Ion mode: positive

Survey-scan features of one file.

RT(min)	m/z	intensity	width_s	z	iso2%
14.95	184.983	4.6e1	3	-	-
14.96	513.243	9.6e1	6	2	-
14.96	976.551	5.7e1	4	-	-
14.97	659.236	1.4e2	12	-	-
14.97	505.239	1.1e2	8	2	-
14.97	951.572	8.8e1	11	-	-
14.97	934.556	8.5e1	6	-	-
14.97	335.260	6.4e1	10	-	-
14.97	915.526	5.9e1	12	-	-
14.97	921.462	4.2e1	6	-	-
14.98	677.199	1.6e2	7	1	48
14.98	989.025	3.5e1	4	-	-
14.98	1279.501	6.7e1	9	1	49
14.98	731.256	5.6e1	3	-	-
14.98	645.258	5.0e1	3	-	-
14.98	1272.531	4.7e1	7	-	-
14.98	631.410	4.3e1	4	-	-
14.98	995.580	4.1e1	4	-	-
14.99	705.277	1.3e2	10	-	-
14.99	933.556	1.2e2	11	-	-
14.99	673.275	1.2e2	6	-	-
14.99	690.282	1.2e2	5	-	-
14.99	668.262	8.9e1	9	-	-
14.99	283.283	7.9e1	10	-	-
14.99	1291.540	6.4e1	8	-	-
14.99	735.262	6.4e1	10	-	-
14.99	607.280	5.6e1	3	-	-
14.99	1276.536	5.5e1	6	-	-
14.99	744.281	4.6e1	4	-	-
14.99	868.581	4.1e1	8	-	-
15.00	699.271	1.5e2	10	-	-
15.00	709.277	1.0e2	7	-	-
15.00	720.272	9.0e1	9	-	-
15.00	715.269	8.3e1	7	-	-
15.00	667.254	7.3e1	9	-	-
15.00	893.482	6.0e1	11	-	-
15.00	733.281	5.9e1	6	-	-
15.00	805.501	5.9e1	3	-	-
15.00	1307.535	5.5e1	7	-	-
15.00	1349.467	4.6e1	4	-	-
